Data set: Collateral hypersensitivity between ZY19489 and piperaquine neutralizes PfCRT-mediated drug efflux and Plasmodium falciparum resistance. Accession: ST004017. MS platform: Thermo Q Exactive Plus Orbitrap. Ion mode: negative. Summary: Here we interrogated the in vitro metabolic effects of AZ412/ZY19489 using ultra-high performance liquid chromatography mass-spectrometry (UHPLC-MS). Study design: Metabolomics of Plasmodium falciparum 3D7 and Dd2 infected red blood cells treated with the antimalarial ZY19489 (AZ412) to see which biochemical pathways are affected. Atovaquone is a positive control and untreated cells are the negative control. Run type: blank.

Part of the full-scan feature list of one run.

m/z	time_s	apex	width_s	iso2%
358.224	1180	4.3e5	42	-
359.292	1180	4.3e5	7	-
265.192	1180	3.6e5	10	-
441.406	1180	1.8e5	5	-
257.176	1180	1.4e5	5	-
411.251	1180	1.4e5	45	-
461.182	1180	1.3e5	4	-
313.222	1180	1.1e5	11	-
495.261	1180	1.0e5	4	-
484.412	1180	9.5e4	5	-
251.177	1180	8.7e4	7	-
381.313	1180	8.4e4	15	-
467.277	1180	8.1e4	7	-
717.517	1180	7.9e4	3	-
277.192	1180	7.0e4	5	-
399.214	1180	6.7e4	5	-
610.445	1180	6.6e4	3	-
650.548	1180	6.4e4	5	-
495.381	1180	6.0e4	5	-
263.213	1181	3.5e5	5	-
262.181	1181	3.1e5	10	-
384.276	1181	2.3e5	6	-
301.250	1181	1.7e5	15	-
413.266	1181	1.6e5	66	-
304.192	1181	1.4e5	23	-
374.217	1181	9.6e4	4	-
291.161	1181	9.6e4	3	-
400.290	1181	9.4e4	11	-
316.192	1181	9.3e4	11	-
426.323	1181	8.3e4	7	-
429.297	1181	4.3e5	7	-
323.235	1181	4.3e5	7	-
636.533	1181	3.0e5	6	-
404.227	1181	2.0e5	5	-
578.418	1181	1.6e5	8	-
398.266	1181	1.3e5	13	-
403.231	1181	8.6e4	3	-
630.450	1181	7.9e4	3	-
336.182	1181	7.6e4	7	-
343.297	1181	7.6e4	8	-
410.339	1182	3.5e5	6	-
386.275	1182	1.4e5	11	-
375.229	1182	9.2e4	61	-
275.129	1182	8.1e4	3	-
536.371	1182	2.5e5	5	-
608.429	1182	1.8e5	5	-
250.153	1182	1.4e5	5	-
424.355	1182	6.3e4	4	-
280.180	1183	3.7e5	6	-
609.460	1183	1.0e5	5	-
293.140	1183	9.6e4	6	-
373.244	1183	8.6e4	10	-
702.507	1183	6.9e4	4	-
391.274	1184	5.0e5	6	31
286.203	1184	4.2e5	6	-
355.297	1184	4.1e5	7	-
372.214	1184	4.1e5	6	-
294.208	1184	3.7e5	36	58
316.229	1184	2.4e5	6	-
470.397	1184	2.0e5	11	-
279.160	1184	2.0e5	6	-
592.434	1184	1.3e5	5	-
304.156	1184	8.9e4	6	-
410.275	1184	8.6e4	32	-
283.239	1184	8.4e4	7	-
356.264	1184	8.3e4	13	-
644.465	1184	1.6e5	3	-
388.233	1184	1.5e5	5	-
367.225	1184	8.0e4	9	-
388.250	1184	7.2e4	5	-
331.180	1184	6.8e4	6	-
385.179	1185	4.0e5	5	-
396.240	1185	2.9e5	18	-
370.216	1185	2.2e5	5	-
369.312	1185	1.8e5	9	-
661.553	1185	1.6e5	5	-
405.259	1185	1.5e5	14	-
418.292	1185	1.5e5	6	-
439.267	1185	1.3e5	4	-
325.203	1185	1.1e5	14	-
423.251	1185	9.7e4	70	-
385.235	1185	9.5e4	11	-
371.219	1185	9.4e4	6	-
489.213	1185	9.4e4	4	-
356.318	1185	9.4e4	4	-
385.227	1185	9.1e4	5	-
414.287	1185	8.8e4	9	-
258.171	1185	8.7e4	5	-
747.565	1185	8.4e4	2	-
481.292	1185	8.0e4	12	-
387.251	1185	7.9e4	9	-
345.276	1185	7.5e4	5	-
400.271	1185	7.2e4	8	-
388.214	1185	6.9e4	6	-
367.233	1185	6.5e4	4	-
371.256	1185	4.1e5	18	-
300.238	1185	3.1e5	20	-
440.264	1185	2.6e5	5	-
373.235	1185	2.6e5	6	-
494.397	1185	1.8e5	6	-
415.355	1185	1.1e5	6	-
253.218	1185	1.1e5	15	-
357.229	1185	1.0e5	10	-
286.239	1185	8.1e4	8	-
333.227	1185	8.0e4	7	-
375.243	1185	6.7e4	7	-
542.367	1185	6.5e4	3	-
368.317	1185	6.0e4	3	-
256.228	1186	4.0e5	6	-
392.209	1186	3.7e5	5	-
335.211	1186	2.1e5	15	-
318.229	1186	1.9e5	7	-
397.235	1186	1.1e5	12	-
443.349	1186	6.9e4	6	-
495.308	1186	6.2e4	6	-
305.209	1186	3.0e5	5	-
322.239	1186	2.7e5	14	-
296.223	1186	2.7e5	6	-
347.234	1186	2.3e5	36	-
408.324	1186	1.4e5	6	-
437.266	1186	1.1e5	73	-
292.205	1186	9.4e4	3	-
583.543	1186	9.3e4	2	-
293.224	1186	9.2e4	9	-
416.302	1186	9.1e4	4	-
281.187	1186	8.9e4	12	-
280.228	1186	7.5e4	2	-
421.235	1186	7.2e4	7	-
415.260	1186	6.9e4	4	-
374.198	1186	6.6e4	4	-
419.330	1186	6.0e4	2	-
455.350	1186	5.7e4	6	-
337.222	1187	8.4e4	11	-
475.282	1187	6.4e4	7	-
450.250	1187	5.7e4	6	-
418.261	1188	3.6e5	6	-
393.349	1188	2.1e5	6	-
650.992	1188	2.0e5	5	-
435.270	1188	1.8e5	5	-
478.318	1188	1.6e5	7	-
340.228	1188	1.5e5	5	-
294.219	1188	1.3e5	5	-
434.273	1188	9.6e4	5	-
649.995	1188	9.5e4	3	-
523.339	1188	8.3e4	3	-
379.232	1188	7.8e4	9	-
374.218	1188	7.5e4	5	-
420.295	1188	7.0e4	6	-
274.166	1188	6.8e4	7	-
285.126	1188	4.9e5	5	-
358.239	1188	2.7e5	5	-
323.271	1188	2.1e5	6	-
425.266	1188	1.8e5	16	-
433.271	1188	1.5e5	66	-
428.266	1188	1.3e5	11	-
293.196	1188	1.2e5	7	-
394.216	1188	1.0e5	3	-
405.240	1188	9.5e4	15	-
343.213	1188	8.7e4	3	-
306.172	1188	8.0e4	12	-
480.970	1188	7.8e4	3	-
507.344	1188	7.1e4	6	-
509.396	1188	6.9e4	3	-
361.227	1188	6.8e4	3	-
384.240	1189	3.9e5	6	-
423.287	1189	2.8e5	50	-
265.145	1189	2.0e5	5	-
386.255	1189	1.9e5	21	-
307.203	1189	1.8e5	6	-
403.261	1189	1.7e5	11	-
526.496	1189	1.6e5	5	-
316.169	1189	1.3e5	5	-
283.111	1189	1.2e5	3	-
276.197	1189	1.1e5	9	-
426.298	1189	1.0e5	3	-
448.271	1189	8.2e4	13	-
422.303	1189	7.9e4	5	-
345.219	1189	7.8e4	34	-
357.192	1189	6.6e4	3	-
426.287	1189	6.4e4	6	-
526.459	1189	6.2e4	7	-
479.386	1189	5.9e4	6	-
362.282	1189	3.6e5	5	-
330.185	1189	3.4e5	5	-
365.197	1189	3.1e5	5	-
431.221	1189	3.0e5	5	35
390.229	1189	2.4e5	8	-
431.313	1189	1.7e5	15	-
389.245	1189	1.6e5	15	-
477.247	1189	1.4e5	3	-
332.182	1189	1.3e5	3	-
393.229	1189	1.3e5	5	-
362.245	1189	1.2e5	6	-
394.333	1189	1.1e5	10	-
317.245	1189	1.1e5	4	-
283.203	1189	1.1e5	16	-
404.263	1189	1.0e5	12	-
376.233	1189	9.9e4	4	-
521.360	1189	9.1e4	3	-
452.266	1189	8.8e4	14	-
361.214	1189	7.8e4	6	-
345.240	1189	7.5e4	7	-
341.209	1189	7.4e4	9	-
389.282	1189	6.5e4	3	-
391.225	1189	6.4e4	5	-
278.213	1189	6.2e4	8	-
327.201	1189	5.9e4	3	-
376.214	1190	1.3e5	69	-
398.274	1190	1.1e5	18	-
394.271	1190	8.4e4	13	-
469.292	1190	7.2e4	10	-
306.045	1190	7.0e4	9	-
291.208	1190	6.5e4	3	-
463.282	1190	1.3e5	48	-
429.334	1190	1.0e5	16	-
440.339	1190	8.9e4	2	-
292.156	1190	7.8e4	4	-
440.321	1190	7.2e4	3	-
269.224	1190	7.1e4	3	-
358.216	1190	5.6e4	4	-
318.185	1191	5.3e5	6	31
722.559	1191	4.3e5	4	-
607.506	1191	1.9e5	7	-
509.360	1191	1.7e5	6	-
255.197	1191	1.3e5	9	-
281.176	1191	1.1e5	7	-
307.155	1191	1.1e5	3	-
596.537	1191	9.7e4	2	-
350.282	1191	8.2e4	3	-
650.476	1191	8.0e4	9	-
475.318	1191	7.9e4	3	-
276.054	1191	6.9e4	5	-
378.266	1191	6.3e4	5	-
262.145	1191	4.6e5	5	-
290.177	1191	3.7e5	13	-
680.596	1191	1.3e5	3	-
647.538	1191	1.3e5	2	-
419.256	1191	1.3e5	38	-
692.560	1191	1.2e5	3	-
640.528	1191	1.1e5	2	-
386.328	1191	9.6e4	4	-
446.347	1191	9.2e4	5	-
368.256	1191	8.1e4	3	-
336.255	1191	7.2e4	11	-
653.621	1192	4.0e5	4	-
595.506	1192	2.5e5	5	-
740.511	1192	1.8e5	5	-
597.522	1192	1.7e5	5	-
636.533	1192	1.5e5	4	-
611.539	1192	1.5e5	4	-
675.603	1192	1.1e5	3	-
460.324	1192	1.0e5	3	-
430.338	1192	9.6e4	3	-
309.255	1192	9.5e4	6	-
459.327	1192	9.0e4	3	-
497.324	1192	7.1e4	8	-
324.183	1192	6.6e4	3	-
397.380	1192	6.0e4	2	-
403.274	1193	3.2e5	5	27
422.295	1193	2.3e5	5	-
311.187	1193	1.5e5	4	-
392.317	1193	1.5e5	11	-
684.616	1193	1.2e5	5	-
649.554	1193	1.1e5	4	-
640.565	1193	1.1e5	2	-
356.317	1193	9.3e4	6	-
433.357	1193	8.4e4	3	-
661.554	1193	7.5e4	3	-
496.413	1193	7.4e4	7	-
439.355	1193	5.1e5	12	-
365.245	1193	4.5e5	30	-
349.227	1193	4.3e5	5	-
427.318	1193	3.9e5	6	-
372.276	1193	3.3e5	5	-
346.203	1193	3.1e5	7	-
543.363	1193	2.7e5	5	-
515.368	1193	2.7e5	9	-
430.293	1193	1.8e5	5	-
542.367	1193	1.4e5	5	-
329.209	1193	1.3e5	5	-
351.224	1193	1.2e5	4	-
514.372	1193	1.2e5	7	-
463.337	1193	1.2e5	5	-
627.533	1193	1.1e5	3	-
376.246	1193	9.9e4	3	-
664.492	1193	9.8e4	5	-
478.301	1193	7.0e4	3	-
398.292	1193	6.9e4	3	-
443.386	1193	6.6e4	4	-
340.233	1193	6.5e4	2	-
265.181	1194	4.7e5	5	-
487.301	1194	4.4e5	5	-
662.585	1194	2.3e5	5	-
486.305	1194	2.2e5	5	-
311.206	1194	1.0e5	9	-
277.192	1194	1.0e5	13	-
413.274	1194	8.9e4	9	-
424.355	1194	8.2e4	5	-
415.355	1194	8.1e4	3	-
314.234	1195	4.5e5	7	-
263.213	1195	3.9e5	5	-
557.491	1195	3.4e5	5	-
342.265	1195	1.5e5	9	-
579.473	1195	1.2e5	3	-
481.365	1195	1.1e5	3	-
258.208	1195	9.5e4	11	-
551.407	1195	9.0e4	4	-
545.380	1195	8.6e4	5	-
389.319	1195	8.1e4	3	-
485.397	1195	4.9e5	3	-
410.256	1195	3.7e5	47	-
525.391	1195	3.1e5	5	-
422.339	1195	2.4e5	5	-
544.433	1195	2.2e5	4	-
499.376	1195	2.0e5	5	-
459.345	1195	1.7e5	5	-
531.402	1195	1.7e5	5	-
540.402	1195	1.6e5	5	-
553.423	1195	1.5e5	5	-
554.418	1195	1.1e5	3	-
283.192	1195	9.9e4	15	-
499.412	1195	8.9e4	4	-
251.166	1195	8.7e4	10	-
375.251	1195	7.2e4	4	-
567.402	1195	6.7e4	3	-
291.198	1196	2.6e5	5	-
501.392	1196	2.1e5	5	-
494.397	1196	1.2e5	7	-
540.439	1196	1.0e5	4	-
600.460	1196	1.0e5	3	-
530.418	1196	8.9e4	3	-
443.350	1196	8.6e4	15	-
503.407	1197	5.3e5	4	-
483.342	1197	4.8e5	5	-
514.423	1197	3.2e5	5	-
326.165	1197	2.1e5	5	-
349.221	1197	2.0e5	5	-
581.418	1197	2.0e5	4	-
584.465	1197	1.9e5	5	-
583.434	1197	1.7e5	5	-
364.194	1197	1.7e5	4	-
317.201	1197	1.6e5	5	-
582.449	1197	1.6e5	6	-
389.303	1197	1.5e5	5	-
542.418	1197	1.3e5	3	-
404.265	1197	1.1e5	5	-
598.444	1197	1.1e5	4	-
562.451	1197	9.1e4	3	-
407.204	1197	9.1e4	3	-
403.282	1197	8.3e4	3	-
454.301	1197	7.8e4	5	-
694.575	1197	6.6e4	3	-
588.485	1197	4.1e5	5	-
644.382	1197	3.9e5	4	-
511.376	1197	3.8e5	5	-
350.217	1197	3.5e5	5	-
390.266	1197	3.4e5	9	-
401.258	1197	3.0e5	6	-
334.209	1197	2.5e5	5	-
596.465	1197	2.2e5	4	-
529.386	1197	1.9e5	5	-
428.277	1197	1.2e5	6	-
556.434	1197	1.2e5	4	-
386.211	1197	1.1e5	6	-
363.197	1197	1.1e5	3	-
624.460	1197	1.0e5	3	-
579.402	1197	9.7e4	4	-
316.229	1197	9.6e4	9	-
580.434	1197	8.7e4	5	-
510.392	1197	8.5e4	4	-
408.200	1197	8.1e4	3	-
528.402	1197	8.0e4	3	-
570.449	1197	7.8e4	2	-
495.381	1197	7.2e4	6	-
608.465	1197	7.0e4	2	-
333.219	1197	7.0e4	12	-
365.281	1198	3.1e5	7	-
471.381	1198	3.1e5	7	-
523.412	1198	2.2e5	12	-
515.407	1198	2.0e5	6	-
426.323	1198	1.9e5	5	-
586.481	1198	1.5e5	4	-
539.407	1198	1.2e5	5	-
471.362	1198	1.2e5	5	-
321.255	1198	1.2e5	21	-
403.255	1198	8.8e4	3	-
510.428	1198	8.7e4	2	-
480.381	1198	8.5e4	3	-
400.319	1198	7.9e4	4	-
509.396	1198	7.3e4	5	-
324.255	1198	2.6e5	6	-
483.381	1198	2.2e5	6	-
426.250	1198	1.7e5	7	-
568.433	1198	1.1e5	4	-
307.156	1198	9.4e4	4	-
469.292	1198	8.2e4	17	-
398.311	1198	8.0e4	6	-
350.921	1198	7.4e4	5	-
260.166	1198	6.4e4	5	-
337.222	1198	6.3e4	10	-
